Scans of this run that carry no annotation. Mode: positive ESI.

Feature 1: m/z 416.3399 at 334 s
416.337 : 1.00
155.124 : 0.11
281.160 : 0.11
107.046 : 0.10
297.159 : 0.10
363.229 : 0.09
399.217 : 0.09
119.101 : 0.09
391.143 : 0.09
405.289 : 0.09
115.052 : 0.08
149.062 : 0.08
227.011 : 0.08
302.158 : 0.08
323.268 : 0.08
263.189 : 0.08
309.183 : 0.08
361.267 : 0.08

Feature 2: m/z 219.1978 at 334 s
217.107 : 1.00
148.082 : 0.35
187.115 : 0.32
201.062 : 0.32
127.963 : 0.30
196.115 : 0.28
201.989 : 0.27
185.119 : 0.26
175.146 : 0.23
216.057 : 0.04

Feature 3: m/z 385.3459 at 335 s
191.106 : 1.00
136.918 : 0.94
282.280 : 0.74
283.281 : 0.59
305.111 : 0.58
306.122 : 0.56
383.279 : 0.41
193.169 : 0.40
324.139 : 0.39
252.136 : 0.37
238.155 : 0.35
346.133 : 0.34
163.074 : 0.33
115.959 : 0.32
237.149 : 0.32
167.107 : 0.31
323.116 : 0.31
219.140 : 0.29

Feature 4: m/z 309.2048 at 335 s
309.205 : 1.00
307.188 : 0.68
142.936 : 0.65
155.077 : 0.39
99.079 : 0.38
139.076 : 0.38
102.874 : 0.36
139.116 : 0.36
293.208 : 0.36
298.293 : 0.36
273.191 : 0.35
95.088 : 0.33
251.208 : 0.33
293.173 : 0.32
141.068 : 0.29
123.080 : 0.29
123.109 : 0.29
221.109 : 0.29

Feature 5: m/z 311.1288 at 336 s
311.124 : 1.00
309.200 : 0.26
278.221 : 0.15
248.863 : 0.15
191.036 : 0.14
142.938 : 0.14
155.129 : 0.13
127.107 : 0.13
277.216 : 0.13
308.897 : 0.13
236.111 : 0.12
240.233 : 0.12
268.259 : 0.11
227.197 : 0.11
309.131 : 0.11
240.144 : 0.10
309.169 : 0.10
290.884 : 0.09

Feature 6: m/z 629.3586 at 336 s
441.245 : 1.00
105.074 : 0.92
291.030 : 0.86
595.394 : 0.77
149.108 : 0.75
309.173 : 0.75
593.373 : 0.75
238.122 : 0.74
627.400 : 0.74
627.347 : 0.73
224.117 : 0.71
233.115 : 0.69
205.129 : 0.67
245.135 : 0.67
283.259 : 0.67
113.964 : 0.64
424.232 : 0.64
479.217 : 0.63

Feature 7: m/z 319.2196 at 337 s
317.324 : 1.00
319.223 : 0.62
214.256 : 0.49
205.121 : 0.31
221.225 : 0.28
135.114 : 0.26
167.838 : 0.26
95.082 : 0.24
316.330 : 0.23
204.184 : 0.22
214.186 : 0.22
284.175 : 0.22
257.186 : 0.21
274.014 : 0.21
281.230 : 0.21
317.359 : 0.20
133.107 : 0.18
136.908 : 0.18

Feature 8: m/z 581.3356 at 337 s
579.357 : 1.00
311.121 : 0.56
407.226 : 0.50
277.173 : 0.44
299.056 : 0.39
305.200 : 0.39
402.445 : 0.39
201.135 : 0.38
296.292 : 0.37
300.172 : 0.36
452.112 : 0.36
327.231 : 0.35
317.196 : 0.34
449.340 : 0.34
313.117 : 0.33
264.139 : 0.32
579.279 : 0.31
334.111 : 0.30

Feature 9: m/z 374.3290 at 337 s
374.326 : 1.00
372.309 : 0.25
255.231 : 0.25
256.237 : 0.10
269.266 : 0.07
339.249 : 0.04
242.282 : 0.03
273.991 : 0.03
190.813 : 0.03
259.203 : 0.03
257.252 : 0.03
371.268 : 0.03
255.039 : 0.03
359.237 : 0.02
336.172 : 0.02
201.177 : 0.02
357.192 : 0.02
211.179 : 0.02

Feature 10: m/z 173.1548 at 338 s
103.072 : 1.00
130.036 : 0.96
115.036 : 0.92
113.955 : 0.73
142.828 : 0.61
109.098 : 0.16

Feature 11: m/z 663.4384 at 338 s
377.236 : 1.00
661.352 : 0.97
227.205 : 0.84
475.223 : 0.81
413.264 : 0.78
163.035 : 0.75
142.032 : 0.71
486.221 : 0.71
631.126 : 0.69
331.706 : 0.67
659.390 : 0.67
404.207 : 0.66
647.442 : 0.66
306.954 : 0.64
333.209 : 0.64
407.282 : 0.64
437.221 : 0.64
261.110 : 0.62

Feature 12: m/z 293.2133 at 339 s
160.132 : 1.00
291.184 : 0.57
248.872 : 0.45
211.219 : 0.41
143.130 : 0.36
208.113 : 0.35
273.220 : 0.34
129.051 : 0.30
223.123 : 0.30
268.269 : 0.29
160.101 : 0.28
276.732 : 0.28
149.059 : 0.28
265.016 : 0.25
102.082 : 0.25
286.117 : 0.25
137.097 : 0.22
236.126 : 0.22

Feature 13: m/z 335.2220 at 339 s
335.219 : 1.00
272.190 : 0.65
244.991 : 0.61
209.205 : 0.56
333.198 : 0.55
238.109 : 0.47
299.111 : 0.46
158.960 : 0.43
282.272 : 0.42
315.239 : 0.40
333.151 : 0.39
299.817 : 0.38
199.026 : 0.37
333.324 : 0.36
137.064 : 0.35
188.036 : 0.35
277.143 : 0.35
255.109 : 0.35

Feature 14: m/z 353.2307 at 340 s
351.216 : 1.00
311.127 : 0.88
263.237 : 0.75
353.230 : 0.74
312.124 : 0.68
99.041 : 0.59
106.076 : 0.59
113.964 : 0.55
186.138 : 0.52
247.158 : 0.51
335.877 : 0.50
245.220 : 0.45
269.169 : 0.45
216.979 : 0.44
309.096 : 0.44
246.232 : 0.43
351.165 : 0.43
141.130 : 0.42

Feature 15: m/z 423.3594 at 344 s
320.296 : 1.00
423.359 : 0.36
320.344 : 0.21
298.124 : 0.20
210.024 : 0.19
322.296 : 0.19
321.332 : 0.16
185.932 : 0.16
330.291 : 0.16
140.990 : 0.15
294.209 : 0.15
327.930 : 0.15
377.147 : 0.15
169.047 : 0.15
211.095 : 0.15
389.303 : 0.15
421.293 : 0.15
361.229 : 0.14

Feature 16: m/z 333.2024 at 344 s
333.202 : 1.00
315.198 : 0.73
285.135 : 0.65
215.186 : 0.62
331.163 : 0.57
289.260 : 0.54
313.235 : 0.51
258.109 : 0.49
316.201 : 0.48
125.093 : 0.47
112.081 : 0.45
168.145 : 0.44
297.248 : 0.41
291.226 : 0.40
221.192 : 0.39
267.149 : 0.38
296.285 : 0.36
298.138 : 0.35

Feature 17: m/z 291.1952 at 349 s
291.197 : 1.00
160.134 : 0.70
121.098 : 0.48
146.131 : 0.42
273.216 : 0.40
275.082 : 0.35
138.096 : 0.32
162.056 : 0.31
255.232 : 0.30
147.001 : 0.27
247.192 : 0.27
274.112 : 0.27
272.753 : 0.19
266.989 : 0.17
289.151 : 0.16

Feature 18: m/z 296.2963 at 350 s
296.298 : 1.00
147.117 : 0.32
195.121 : 0.22
192.055 : 0.20
127.118 : 0.20
107.081 : 0.19
255.239 : 0.18
114.997 : 0.15
223.063 : 0.15
280.299 : 0.15
238.124 : 0.15
248.166 : 0.15
267.285 : 0.15
78.940 : 0.14
123.084 : 0.14
281.236 : 0.14
281.323 : 0.14
164.151 : 0.14

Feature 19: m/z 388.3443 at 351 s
388.343 : 1.00
386.325 : 0.99
349.181 : 0.48
269.244 : 0.46
149.023 : 0.34
283.303 : 0.34
237.103 : 0.33
333.252 : 0.33
324.124 : 0.32
349.131 : 0.32
179.105 : 0.31
335.184 : 0.31
225.150 : 0.30
239.133 : 0.29
386.202 : 0.29
125.093 : 0.27
347.164 : 0.27
338.336 : 0.26

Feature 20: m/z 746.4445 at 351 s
746.434 : 1.00
744.455 : 0.30
421.342 : 0.23
561.257 : 0.22
743.956 : 0.21
736.936 : 0.18
637.371 : 0.17
723.758 : 0.17
658.639 : 0.16
631.716 : 0.16
264.106 : 0.15
735.443 : 0.15
741.465 : 0.15
663.982 : 0.15
662.690 : 0.15
355.164 : 0.14
621.305 : 0.14
731.360 : 0.14

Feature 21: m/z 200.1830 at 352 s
200.182 : 1.00
116.926 : 0.12
156.137 : 0.12
170.156 : 0.12
158.964 : 0.10
143.118 : 0.10
125.093 : 0.10
102.089 : 0.09
181.157 : 0.09
128.105 : 0.09
157.968 : 0.08
181.176 : 0.08
114.090 : 0.07
129.096 : 0.06
154.117 : 0.05

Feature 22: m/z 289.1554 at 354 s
233.084 : 1.00
163.155 : 0.66
189.085 : 0.55
289.152 : 0.55
115.044 : 0.52
273.155 : 0.51
177.034 : 0.48
165.093 : 0.47
287.202 : 0.47
91.054 : 0.46
228.190 : 0.41
200.179 : 0.40
251.192 : 0.39
287.107 : 0.39
117.057 : 0.20
153.083 : 0.20
107.089 : 0.11
283.028 : 0.06

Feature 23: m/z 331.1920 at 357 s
253.212 : 1.00
289.159 : 0.46
331.195 : 0.35
265.178 : 0.24
254.215 : 0.23
300.230 : 0.22
109.100 : 0.21
274.927 : 0.21
215.186 : 0.20
320.219 : 0.20
269.173 : 0.20
313.186 : 0.20
270.241 : 0.19
289.192 : 0.19
253.059 : 0.18
149.135 : 0.18
313.213 : 0.16
329.170 : 0.16

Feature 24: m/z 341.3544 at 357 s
341.352 : 1.00
296.291 : 0.11
106.047 : 0.07
339.252 : 0.04
297.292 : 0.04
271.129 : 0.03
84.970 : 0.03
189.877 : 0.03
310.156 : 0.03
109.098 : 0.03
79.007 : 0.03
215.069 : 0.03
97.062 : 0.02
127.073 : 0.02
235.026 : 0.02
262.185 : 0.02
339.222 : 0.02
197.768 : 0.02

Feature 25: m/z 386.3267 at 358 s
386.323 : 1.00
384.245 : 0.17
327.259 : 0.16
207.097 : 0.15
367.135 : 0.15
264.210 : 0.13
328.282 : 0.13
367.420 : 0.13
383.270 : 0.13
271.188 : 0.13
187.041 : 0.12
228.100 : 0.12
251.072 : 0.12
327.072 : 0.12
329.235 : 0.11
368.252 : 0.11
201.957 : 0.10
293.005 : 0.10

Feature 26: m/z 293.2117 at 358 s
293.211 : 1.00
160.132 : 0.69
97.876 : 0.35
275.194 : 0.33
161.133 : 0.29
291.195 : 0.29
198.090 : 0.28
216.142 : 0.28
278.015 : 0.28
189.170 : 0.26
237.228 : 0.26
223.132 : 0.25
291.114 : 0.24
257.150 : 0.21
278.237 : 0.21
238.219 : 0.19
140.105 : 0.16
111.057 : 0.14

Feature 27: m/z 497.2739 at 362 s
497.272 : 1.00
286.150 : 0.12
495.310 : 0.12
155.089 : 0.11
111.082 : 0.11
128.062 : 0.10
254.997 : 0.10
169.158 : 0.10
494.233 : 0.09
215.017 : 0.09
294.216 : 0.09
325.271 : 0.09
495.211 : 0.09
363.236 : 0.09
271.126 : 0.09
459.168 : 0.09
235.090 : 0.08
391.197 : 0.08

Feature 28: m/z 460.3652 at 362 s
460.362 : 1.00
442.351 : 0.35
412.274 : 0.24
321.224 : 0.24
102.089 : 0.23
309.099 : 0.23
395.128 : 0.23
458.337 : 0.22
208.095 : 0.22
309.190 : 0.21
342.659 : 0.20
339.274 : 0.20
231.062 : 0.20
425.351 : 0.20
135.077 : 0.19
255.977 : 0.19
443.359 : 0.19
458.234 : 0.19

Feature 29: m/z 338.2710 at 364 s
299.169 : 1.00
290.177 : 0.72
296.296 : 0.70
317.337 : 0.62
218.101 : 0.56
324.772 : 0.54
189.129 : 0.53
336.234 : 0.52
292.195 : 0.49
273.112 : 0.48
318.189 : 0.48
101.109 : 0.46
187.057 : 0.45
142.932 : 0.44
275.204 : 0.44
323.261 : 0.44
263.004 : 0.41
221.112 : 0.40

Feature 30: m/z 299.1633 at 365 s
299.162 : 1.00
297.235 : 0.32
263.240 : 0.23
180.186 : 0.15
241.088 : 0.14
258.281 : 0.14
279.227 : 0.13
251.248 : 0.13
189.869 : 0.13
257.249 : 0.12
282.272 : 0.11
133.100 : 0.11
297.303 : 0.10
256.241 : 0.05
211.821 : 0.04

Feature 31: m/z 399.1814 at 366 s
399.178 : 1.00
296.296 : 0.28
297.299 : 0.11
142.937 : 0.10
283.258 : 0.06
162.830 : 0.06
335.359 : 0.05
397.292 : 0.05
238.223 : 0.05
266.713 : 0.05
311.170 : 0.05
359.196 : 0.05
161.128 : 0.04
98.960 : 0.04
319.307 : 0.04
382.320 : 0.04
319.212 : 0.04
378.102 : 0.04

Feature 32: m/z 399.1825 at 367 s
399.181 : 1.00
296.293 : 0.17
142.935 : 0.12
319.221 : 0.06
364.233 : 0.06
374.211 : 0.05
395.258 : 0.05
199.125 : 0.05
397.366 : 0.05
397.292 : 0.05
151.095 : 0.05
323.215 : 0.05
379.745 : 0.05
161.980 : 0.05
310.309 : 0.05
318.732 : 0.04
109.103 : 0.04
310.181 : 0.04

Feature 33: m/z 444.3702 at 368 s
444.367 : 1.00
231.213 : 0.06
217.188 : 0.05
177.084 : 0.05
123.118 : 0.05
213.144 : 0.04
221.127 : 0.04
389.656 : 0.04
413.932 : 0.04
269.134 : 0.04
109.096 : 0.04
245.122 : 0.04
251.087 : 0.04
431.671 : 0.04
433.721 : 0.04
101.904 : 0.04
147.115 : 0.04
265.249 : 0.04

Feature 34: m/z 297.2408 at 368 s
297.239 : 1.00
93.078 : 0.57
260.214 : 0.55
278.217 : 0.54
275.267 : 0.53
257.240 : 0.46
127.006 : 0.45
189.167 : 0.41
279.191 : 0.35
200.148 : 0.34
258.256 : 0.29
222.838 : 0.28
277.179 : 0.28
136.025 : 0.21
185.883 : 0.20
136.094 : 0.19
235.933 : 0.14

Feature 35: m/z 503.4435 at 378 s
503.444 : 1.00
363.308 : 0.21
269.246 : 0.13
501.305 : 0.12
407.338 : 0.12
370.326 : 0.11
235.148 : 0.08
250.999 : 0.07
423.244 : 0.07
160.131 : 0.07
165.126 : 0.06
282.268 : 0.06
161.137 : 0.06
370.046 : 0.06
501.447 : 0.06
97.088 : 0.06
423.176 : 0.06
262.156 : 0.06

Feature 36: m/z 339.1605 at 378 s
339.159 : 1.00
142.936 : 0.13
237.066 : 0.10
154.161 : 0.09
102.896 : 0.09
137.098 : 0.09
337.100 : 0.09
188.987 : 0.08
123.113 : 0.08
109.097 : 0.08
115.057 : 0.08
253.256 : 0.07
207.198 : 0.07
189.241 : 0.07
297.131 : 0.07
183.093 : 0.07
242.270 : 0.07
122.987 : 0.07

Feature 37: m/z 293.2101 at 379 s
293.208 : 1.00
160.130 : 0.50
161.130 : 0.40
275.198 : 0.27
142.123 : 0.24
233.099 : 0.24
239.182 : 0.23
277.235 : 0.22
189.132 : 0.21
175.111 : 0.20
179.103 : 0.20
163.109 : 0.19
252.145 : 0.18
121.103 : 0.18
221.156 : 0.18
113.097 : 0.18
189.162 : 0.18
201.183 : 0.18

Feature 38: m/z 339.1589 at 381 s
339.158 : 1.00
201.107 : 0.14
279.231 : 0.14
142.939 : 0.13
337.233 : 0.13
295.008 : 0.12
205.195 : 0.12
293.182 : 0.12
121.099 : 0.11
199.038 : 0.11
336.038 : 0.11
322.696 : 0.10
123.122 : 0.09
153.120 : 0.09
263.253 : 0.09
337.207 : 0.08
273.188 : 0.07
296.288 : 0.07

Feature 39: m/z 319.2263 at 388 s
319.224 : 1.00
223.117 : 0.57
245.075 : 0.57
187.150 : 0.56
167.104 : 0.53
280.126 : 0.52
113.135 : 0.48
201.155 : 0.44
317.211 : 0.44
271.096 : 0.41
149.130 : 0.37
302.220 : 0.36
317.121 : 0.34
317.153 : 0.34
241.196 : 0.33
261.043 : 0.30
305.182 : 0.30
303.231 : 0.24

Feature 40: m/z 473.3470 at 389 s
473.346 : 1.00
264.177 : 0.13
436.664 : 0.10
441.263 : 0.10
123.080 : 0.10
269.183 : 0.10
382.309 : 0.10
445.727 : 0.10
173.131 : 0.09
225.077 : 0.09
272.067 : 0.09
384.171 : 0.09
190.118 : 0.09
373.246 : 0.09
291.196 : 0.08
347.227 : 0.08
453.346 : 0.08
306.216 : 0.08

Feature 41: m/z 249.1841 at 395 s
243.160 : 1.00
121.103 : 0.98
216.130 : 0.89
153.096 : 0.82
195.135 : 0.82
149.094 : 0.79
182.158 : 0.77
221.139 : 0.75
132.971 : 0.73
207.918 : 0.68
245.191 : 0.59
180.063 : 0.57
187.063 : 0.57
195.007 : 0.57
215.096 : 0.50
233.187 : 0.50
223.828 : 0.48
149.162 : 0.23

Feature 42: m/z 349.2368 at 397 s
347.253 : 1.00
246.233 : 0.85
266.967 : 0.85
290.114 : 0.78
334.194 : 0.78
309.201 : 0.75
112.987 : 0.72
142.072 : 0.72
260.281 : 0.71
215.128 : 0.68
128.146 : 0.66
215.251 : 0.66
79.975 : 0.65
265.139 : 0.65
223.153 : 0.63
292.274 : 0.62
347.223 : 0.62
171.035 : 0.59

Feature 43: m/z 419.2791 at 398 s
419.278 : 1.00
337.254 : 0.07
417.381 : 0.06
416.381 : 0.05
118.100 : 0.05
133.061 : 0.04
396.023 : 0.04
97.980 : 0.04
217.842 : 0.04
380.754 : 0.04
173.071 : 0.04
309.033 : 0.04
125.055 : 0.04
333.242 : 0.04
298.268 : 0.03
417.297 : 0.03
218.107 : 0.03
239.878 : 0.03

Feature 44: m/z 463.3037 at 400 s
463.302 : 1.00
461.288 : 0.29
461.328 : 0.13
209.202 : 0.09
345.154 : 0.09
329.214 : 0.08
303.172 : 0.08
339.931 : 0.08
385.286 : 0.07
111.011 : 0.07
311.262 : 0.07
448.033 : 0.07
265.148 : 0.07
305.231 : 0.06
327.079 : 0.06
417.133 : 0.06
239.201 : 0.06
383.286 : 0.06

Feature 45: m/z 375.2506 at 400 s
375.252 : 1.00
265.151 : 0.36
356.283 : 0.24
339.215 : 0.23
77.921 : 0.21
283.132 : 0.20
319.294 : 0.20
243.132 : 0.20
266.155 : 0.19
195.085 : 0.18
329.205 : 0.17
349.229 : 0.17
355.284 : 0.17
373.358 : 0.17
315.186 : 0.17
373.277 : 0.17
181.921 : 0.16
271.172 : 0.16

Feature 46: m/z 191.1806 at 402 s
189.094 : 1.00
121.096 : 0.82
109.096 : 0.75
78.013 : 0.71
131.084 : 0.69
110.105 : 0.68
135.116 : 0.48
160.109 : 0.35
117.866 : 0.09

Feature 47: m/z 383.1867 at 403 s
383.183 : 1.00
381.220 : 0.07
177.124 : 0.06
380.766 : 0.06
324.203 : 0.06
286.770 : 0.05
231.289 : 0.05
91.966 : 0.05
134.100 : 0.05
116.103 : 0.05
252.949 : 0.05
341.208 : 0.05
360.253 : 0.05
359.211 : 0.05
381.263 : 0.04
381.329 : 0.04
253.148 : 0.04
267.234 : 0.04

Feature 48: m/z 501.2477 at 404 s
501.247 : 1.00
413.192 : 0.25
351.192 : 0.25
243.154 : 0.24
213.115 : 0.24
125.060 : 0.23
368.302 : 0.23
440.712 : 0.23
122.106 : 0.23
308.141 : 0.23
353.270 : 0.22
379.157 : 0.22
221.159 : 0.21
498.841 : 0.21
261.101 : 0.21
441.351 : 0.21
458.277 : 0.21
485.283 : 0.21

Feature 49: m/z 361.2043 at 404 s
281.246 : 1.00
184.126 : 0.15
134.098 : 0.14
105.069 : 0.13
198.788 : 0.13
117.057 : 0.12
321.249 : 0.12
320.690 : 0.11
282.302 : 0.11
300.265 : 0.11
359.159 : 0.11
126.981 : 0.10
167.140 : 0.10
267.263 : 0.10
282.250 : 0.10
359.192 : 0.10
303.145 : 0.10
322.272 : 0.10

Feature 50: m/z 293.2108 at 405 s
293.209 : 1.00
160.134 : 0.45
277.219 : 0.37
151.149 : 0.27
291.233 : 0.26
161.137 : 0.25
273.217 : 0.23
255.134 : 0.23
274.225 : 0.23
289.232 : 0.22
291.184 : 0.22
142.122 : 0.22
189.058 : 0.21
136.124 : 0.21
137.129 : 0.21
233.117 : 0.19
235.133 : 0.19
246.114 : 0.18

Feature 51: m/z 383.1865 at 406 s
383.186 : 1.00
381.257 : 0.08
253.152 : 0.07
342.279 : 0.06
359.785 : 0.06
270.199 : 0.06
275.862 : 0.06
127.149 : 0.05
341.326 : 0.05
142.938 : 0.05
199.041 : 0.04
254.724 : 0.04
339.204 : 0.04
239.133 : 0.04
321.231 : 0.04
191.141 : 0.04
346.253 : 0.04
278.280 : 0.04

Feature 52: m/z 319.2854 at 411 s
317.210 : 1.00
151.097 : 0.86
141.130 : 0.69
109.101 : 0.61
81.109 : 0.52
275.185 : 0.52
257.195 : 0.51
133.084 : 0.49
215.204 : 0.46
303.245 : 0.46
145.099 : 0.41
263.205 : 0.41
245.113 : 0.40
276.196 : 0.40
281.170 : 0.40
300.093 : 0.40
95.092 : 0.39
246.064 : 0.39

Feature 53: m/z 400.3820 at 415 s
400.378 : 1.00
311.296 : 0.48
312.304 : 0.18
340.280 : 0.12
398.292 : 0.09
309.672 : 0.09
169.049 : 0.08
232.130 : 0.08
273.171 : 0.08
208.983 : 0.07
379.988 : 0.07
398.727 : 0.07
291.160 : 0.06
309.210 : 0.06
356.770 : 0.06
76.935 : 0.06
285.097 : 0.06
311.251 : 0.06

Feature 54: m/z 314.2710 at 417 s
239.239 : 1.00
296.274 : 0.64
240.128 : 0.57
148.940 : 0.56
193.163 : 0.56
129.075 : 0.54
145.098 : 0.54
223.093 : 0.53
312.256 : 0.53
281.239 : 0.52
139.111 : 0.51
183.034 : 0.51
268.200 : 0.51
121.101 : 0.49
240.239 : 0.49
243.011 : 0.49
312.250 : 0.48
109.098 : 0.47

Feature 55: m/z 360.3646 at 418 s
360.362 : 1.00
268.298 : 0.07
269.302 : 0.06
299.196 : 0.05
358.231 : 0.05
199.158 : 0.03
221.926 : 0.03
355.715 : 0.03
298.969 : 0.03
341.304 : 0.03
315.182 : 0.03
91.052 : 0.03
328.221 : 0.02
358.378 : 0.02
143.185 : 0.02
151.943 : 0.02
158.957 : 0.02
238.020 : 0.02

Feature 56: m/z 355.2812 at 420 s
355.279 : 1.00
284.157 : 0.08
340.363 : 0.07
324.331 : 0.07
161.828 : 0.07
157.103 : 0.06
313.292 : 0.06
337.239 : 0.06
353.255 : 0.06
339.351 : 0.06
265.223 : 0.06
315.192 : 0.06
195.162 : 0.05
351.990 : 0.05
99.061 : 0.05
331.302 : 0.05
348.905 : 0.05
168.098 : 0.05

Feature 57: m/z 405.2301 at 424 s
325.272 : 1.00
403.285 : 0.23
326.279 : 0.13
327.273 : 0.11
405.229 : 0.11
361.266 : 0.09
257.265 : 0.09
378.331 : 0.09
326.100 : 0.08
286.063 : 0.07
325.792 : 0.07
128.976 : 0.07
149.127 : 0.06
285.955 : 0.06
145.094 : 0.06
403.232 : 0.06
135.003 : 0.06
387.267 : 0.06

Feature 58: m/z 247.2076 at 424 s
247.207 : 1.00
103.050 : 0.37
120.087 : 0.36
135.079 : 0.31
177.124 : 0.29
123.109 : 0.28
123.133 : 0.28
229.209 : 0.28
203.177 : 0.25
229.201 : 0.25
182.886 : 0.23
187.155 : 0.17
245.091 : 0.17
177.164 : 0.11

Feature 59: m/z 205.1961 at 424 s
205.196 : 1.00
189.110 : 0.39
177.166 : 0.28
179.983 : 0.20
153.118 : 0.15

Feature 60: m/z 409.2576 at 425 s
409.257 : 1.00
115.968 : 0.15
378.330 : 0.12
174.985 : 0.11
326.273 : 0.11
142.079 : 0.10
406.764 : 0.10
326.302 : 0.10
360.238 : 0.10
230.152 : 0.09
286.147 : 0.09
303.893 : 0.09
201.084 : 0.09
228.175 : 0.09
270.968 : 0.09
407.280 : 0.09
393.203 : 0.09
225.095 : 0.09

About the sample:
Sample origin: Homo sapiens
Instrument: maXis
Study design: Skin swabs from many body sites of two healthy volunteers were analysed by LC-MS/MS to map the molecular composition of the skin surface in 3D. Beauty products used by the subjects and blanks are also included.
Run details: material: skin swab; extract: ethanol-water (1:1); clinical group: healthy; method: electrospray ionization (positive), C18 reverse phase, maXis Impact
Dataset: 3D molecular analysis of skin surface -man -Woman. MS/MS Data
MassIVE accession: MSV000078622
